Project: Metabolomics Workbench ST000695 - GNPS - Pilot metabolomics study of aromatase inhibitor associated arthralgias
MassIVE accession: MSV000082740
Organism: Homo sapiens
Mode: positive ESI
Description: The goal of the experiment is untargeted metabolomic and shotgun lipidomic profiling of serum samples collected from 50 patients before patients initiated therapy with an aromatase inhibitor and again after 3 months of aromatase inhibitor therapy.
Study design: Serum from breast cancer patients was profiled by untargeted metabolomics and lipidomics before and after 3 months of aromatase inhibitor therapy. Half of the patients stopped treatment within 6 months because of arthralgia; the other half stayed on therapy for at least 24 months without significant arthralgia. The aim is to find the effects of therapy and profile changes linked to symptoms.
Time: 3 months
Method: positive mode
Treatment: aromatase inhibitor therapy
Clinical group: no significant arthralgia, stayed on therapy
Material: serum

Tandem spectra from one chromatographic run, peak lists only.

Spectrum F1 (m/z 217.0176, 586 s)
[217.019, 999]|[175.988, 44]|[173.083, 65]|[158.018, 36]|[155.070, 119]|[133.974, 23]|[115.964, 20]|[111.044, 24]|[98.977, 57]|[83.051, 25]

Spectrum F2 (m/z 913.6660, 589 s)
[913.659, 89]|[896.738, 296]|[878.727, 23]|[616.494, 28]|[614.487, 37]|[604.536, 31]|[602.521, 999]|[601.518, 496]|[600.504, 78]|[599.501, 38]

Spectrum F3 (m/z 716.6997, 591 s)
[716.701, 999]|[699.503, 112]|[467.367, 23]|[369.347, 41]|[59.064, 183]

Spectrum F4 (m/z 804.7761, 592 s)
[804.771, 999]|[786.769, 188]|[603.534, 258]|[575.502, 275]|[547.473, 171]|[540.533, 176]|[533.452, 229]|[522.522, 445]|[507.442, 167]|[505.424, 168]

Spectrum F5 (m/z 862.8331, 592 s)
[862.825, 234]|[845.734, 29]|[603.530, 261]|[589.484, 29]|[577.512, 68]|[576.502, 25]|[575.502, 999]|[563.466, 29]|[549.487, 74]|[547.465, 53]

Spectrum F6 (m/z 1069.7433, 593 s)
[1069.738, 999]|[924.714, 54]|[899.692, 67]|[875.702, 348]|[875.677, 112]|[875.629, 29]|[874.695, 158]|[873.700, 75]|[195.035, 750]|[116.968, 43]

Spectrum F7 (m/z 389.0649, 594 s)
[389.069, 59]|[371.056, 174]|[195.036, 999]|[152.990, 21]|[134.979, 38]|[116.968, 265]

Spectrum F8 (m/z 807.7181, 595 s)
[807.713, 999]|[789.782, 45]|[748.504, 35]|[576.505, 41]|[549.473, 32]|[535.465, 29]|[521.454, 33]|[185.075, 34]|[184.073, 152]|[59.064, 66]

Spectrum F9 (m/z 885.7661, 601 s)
[885.757, 999]|[882.912, 11]|[882.843, 8]|[868.726, 13]|[59.063, 148]

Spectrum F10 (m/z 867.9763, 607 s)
[832.761, 185]|[611.891, 502]|[580.527, 999]|[579.529, 990]|[578.529, 522]|[577.510, 212]|[570.555, 182]|[564.799, 592]|[563.798, 653]|[552.497, 359]

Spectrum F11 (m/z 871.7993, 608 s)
[854.732, 917]|[600.508, 541]|[599.504, 246]|[598.492, 880]|[597.489, 432]|[576.507, 999]|[575.504, 597]|[574.492, 967]|[573.489, 583]|[572.477, 198]

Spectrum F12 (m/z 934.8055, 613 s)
[917.758, 369]|[916.844, 376]|[852.713, 677]|[647.499, 158]|[637.518, 210]|[635.510, 178]|[601.520, 180]|[589.518, 999]|[587.505, 146]|[575.504, 317]

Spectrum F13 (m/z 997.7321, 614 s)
[997.738, 777]|[980.777, 172]|[652.543, 254]|[652.529, 105]|[651.532, 260]|[650.518, 461]|[649.516, 219]|[599.501, 101]|[575.494, 87]|[195.036, 999]

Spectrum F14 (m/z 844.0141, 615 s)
[826.802, 467]|[826.702, 205]|[578.509, 202]|[572.559, 221]|[547.481, 295]|[546.559, 644]|[544.579, 163]|[544.544, 999]|[535.489, 162]|[184.075, 264]

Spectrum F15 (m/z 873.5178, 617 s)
[856.748, 790]|[602.523, 347]|[600.507, 812]|[599.504, 787]|[578.523, 307]|[577.520, 220]|[576.506, 882]|[575.503, 999]|[574.493, 436]|[573.490, 325]

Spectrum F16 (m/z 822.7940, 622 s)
[805.726, 31]|[577.519, 643]|[551.504, 517]|[549.487, 999]|[523.472, 696]|[521.455, 25]|[239.237, 25]

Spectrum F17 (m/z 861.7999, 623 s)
[602.523, 670]|[601.521, 269]|[588.508, 604]|[587.504, 274]|[576.507, 557]|[575.504, 260]|[564.507, 999]|[563.504, 557]|[562.492, 704]|[561.488, 378]

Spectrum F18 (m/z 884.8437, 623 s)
[867.734, 334]|[866.830, 708]|[604.605, 999]|[602.593, 197]|[599.503, 247]|[587.506, 388]|[585.491, 169]|[563.499, 359]|[544.508, 246]|[264.270, 245]

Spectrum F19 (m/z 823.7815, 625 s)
[578.522, 346]|[577.517, 144]|[552.506, 324]|[551.501, 153]|[550.491, 999]|[549.487, 465]|[524.475, 381]|[523.472, 208]

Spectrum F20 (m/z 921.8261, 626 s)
[665.429, 125]|[664.451, 45]|[633.862, 56]|[617.908, 136]|[616.898, 974]|[615.897, 999]|[614.896, 539]|[613.894, 145]|[604.532, 112]|[576.512, 47]

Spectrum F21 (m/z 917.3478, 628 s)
[917.341, 785]|[914.392, 27]|[614.896, 123]|[613.890, 772]|[612.883, 999]|[611.879, 200]|[610.898, 26]

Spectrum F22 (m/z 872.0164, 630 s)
[854.845, 225]|[854.822, 432]|[820.687, 404]|[600.617, 183]|[598.590, 261]|[575.496, 225]|[574.591, 743]|[574.486, 146]|[573.494, 114]|[572.574, 999]

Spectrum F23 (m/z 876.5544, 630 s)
[859.766, 226]|[605.541, 91]|[603.527, 966]|[602.523, 908]|[601.520, 250]|[579.526, 760]|[578.522, 811]|[577.512, 999]|[576.507, 898]|[575.503, 316]

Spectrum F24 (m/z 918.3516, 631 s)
[918.350, 765]|[614.899, 234]|[613.891, 999]|[612.887, 241]|[611.896, 31]

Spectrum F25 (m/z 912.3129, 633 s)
[912.313, 999]|[894.863, 111]|[615.534, 29]|[612.884, 53]|[611.877, 106]|[610.870, 151]|[609.866, 196]|[608.857, 226]|[607.853, 192]|[591.534, 75]

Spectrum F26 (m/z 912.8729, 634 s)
[895.771, 159]|[894.860, 999]|[632.631, 287]|[630.617, 269]|[615.532, 153]|[614.622, 209]|[613.522, 153]|[609.863, 152]|[591.531, 553]|[264.267, 165]

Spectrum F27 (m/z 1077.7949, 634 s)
[1077.804, 995]|[195.036, 999]|[184.074, 21]|[116.968, 47]

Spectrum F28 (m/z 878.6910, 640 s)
[861.783, 74]|[605.542, 798]|[604.539, 715]|[603.536, 216]|[581.541, 70]|[580.538, 73]|[579.526, 996]|[578.523, 999]|[577.519, 465]|[576.508, 83]

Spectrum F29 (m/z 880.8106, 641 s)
[880.815, 999]|[607.548, 100]|[606.544, 159]|[605.541, 112]|[604.538, 45]|[581.531, 145]|[580.528, 238]|[579.525, 185]|[578.521, 94]|[577.516, 31]

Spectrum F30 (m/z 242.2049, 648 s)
[201.041, 335]|[201.000, 203]|[200.944, 212]|[181.981, 999]|[163.968, 255]|[159.967, 275]|[139.967, 442]|[121.958, 378]|[100.958, 188]|[98.981, 223]

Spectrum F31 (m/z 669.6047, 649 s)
[372.362, 460]|[371.359, 999]|[370.355, 829]|[369.352, 232]|[162.136, 22]|[161.133, 24]

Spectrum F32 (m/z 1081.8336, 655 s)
[1081.832, 999]|[887.740, 394]|[867.834, 33]|[866.813, 24]|[579.524, 37]|[232.991, 21]|[195.035, 783]|[152.993, 17]|[116.967, 28]

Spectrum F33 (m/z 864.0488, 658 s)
[846.792, 291]|[604.542, 55]|[603.532, 25]|[590.556, 991]|[589.553, 493]|[578.525, 247]|[577.525, 81]|[564.543, 999]|[563.537, 546]|[369.354, 47]

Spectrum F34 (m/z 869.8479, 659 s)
[582.544, 773]|[581.541, 999]|[580.537, 513]|[579.533, 96]

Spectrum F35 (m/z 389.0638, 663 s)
[389.067, 67]|[371.054, 206]|[195.036, 999]|[134.979, 35]|[116.968, 267]

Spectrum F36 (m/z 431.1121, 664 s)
[431.111, 98]|[237.083, 999]|[195.036, 662]|[134.978, 26]|[116.968, 145]

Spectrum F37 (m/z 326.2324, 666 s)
[309.229, 999]|[309.164, 66]|[308.214, 262]|[308.146, 87]|[251.201, 187]|[215.176, 100]|[149.136, 76]|[117.089, 80]|[95.084, 73]|[59.051, 192]

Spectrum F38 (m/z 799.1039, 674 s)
[799.103, 194]|[605.073, 313]|[587.054, 43]|[411.046, 999]|[393.040, 28]|[217.018, 510]

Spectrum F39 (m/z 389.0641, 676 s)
[389.066, 74]|[371.053, 217]|[195.036, 999]|[134.978, 38]|[116.968, 274]

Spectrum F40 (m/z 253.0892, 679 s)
[253.089, 114]|[195.036, 999]|[152.989, 31]|[134.978, 48]|[116.968, 644]|[114.953, 21]|[59.063, 431]

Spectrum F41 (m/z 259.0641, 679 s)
[259.065, 999]|[224.145, 28]|[218.022, 193]|[217.017, 112]|[199.001, 23]|[158.969, 21]|[158.012, 92]|[157.974, 57]|[116.949, 18]|[98.975, 61]

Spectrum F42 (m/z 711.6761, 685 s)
[711.672, 999]|[694.454, 234]|[676.437, 455]|[670.243, 115]|[658.444, 80]|[652.472, 136]|[517.269, 101]|[217.016, 117]|[195.038, 124]|[59.063, 252]

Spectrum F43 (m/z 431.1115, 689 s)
[431.112, 93]|[237.083, 999]|[195.035, 678]|[134.979, 33]|[116.968, 149]

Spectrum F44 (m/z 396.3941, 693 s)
[396.394, 573]|[379.250, 539]|[379.207, 346]|[343.228, 158]|[325.221, 150]|[261.150, 144]|[249.076, 138]|[149.024, 759]|[101.060, 166]|[59.063, 999]

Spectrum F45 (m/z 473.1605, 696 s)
[473.155, 255]|[413.329, 35]|[412.965, 42]|[388.208, 39]|[279.093, 202]|[237.082, 999]|[195.036, 959]|[134.979, 44]|[116.968, 156]|[59.063, 69]

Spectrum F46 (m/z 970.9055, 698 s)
[970.900, 999]|[953.990, 27]|[953.885, 257]|[905.641, 40]|[845.540, 32]|[697.645, 78]|[673.649, 770]|[671.629, 355]|[601.515, 88]|[599.500, 54]

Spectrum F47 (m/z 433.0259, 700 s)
[433.030, 250]|[416.214, 260]|[239.089, 999]|[239.000, 785]|[238.087, 140]|[237.081, 100]|[217.017, 372]|[197.040, 98]|[195.036, 330]|[116.969, 92]

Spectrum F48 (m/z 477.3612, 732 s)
[460.287, 384]|[442.329, 342]|[417.057, 232]|[416.970, 481]|[372.990, 220]|[334.950, 298]|[283.216, 328]|[261.113, 236]|[195.035, 999]|[59.062, 743]

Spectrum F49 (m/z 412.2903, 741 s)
[395.266, 387]|[371.161, 68]|[352.042, 127]|[310.975, 115]|[293.002, 154]|[232.983, 123]|[218.020, 999]|[217.018, 900]|[196.040, 66]|[195.035, 115]

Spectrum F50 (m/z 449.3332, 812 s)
[255.116, 81]|[255.088, 97]|[254.975, 265]|[238.998, 89]|[232.994, 93]|[217.017, 95]|[197.043, 133]|[196.039, 152]|[195.036, 534]|[59.063, 999]

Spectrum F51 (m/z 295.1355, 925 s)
[295.137, 39]|[237.083, 999]|[195.036, 879]|[134.978, 52]|[116.968, 464]

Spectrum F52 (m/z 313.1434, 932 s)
[296.196, 121]|[269.034, 115]|[226.988, 122]|[205.088, 228]|[187.033, 52]|[149.023, 999]|[105.029, 108]|[91.055, 876]|[65.041, 37]|[59.063, 58]

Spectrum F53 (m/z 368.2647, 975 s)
[351.235, 999]|[351.205, 127]|[333.279, 124]|[333.199, 135]|[307.978, 276]|[293.227, 84]|[217.141, 64]|[186.998, 59]|[101.061, 499]|[59.059, 116]

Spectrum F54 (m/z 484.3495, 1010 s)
[484.343, 999]|[467.319, 713]|[449.239, 75]|[424.173, 88]|[422.177, 190]|[290.180, 48]|[175.135, 75]|[159.101, 94]|[159.063, 54]|[101.062, 228]

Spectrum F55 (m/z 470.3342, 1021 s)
[470.331, 999]|[453.343, 64]|[453.304, 437]|[407.217, 179]|[261.166, 28]|[217.019, 73]|[175.133, 49]|[117.090, 47]|[87.046, 87]|[59.050, 45]
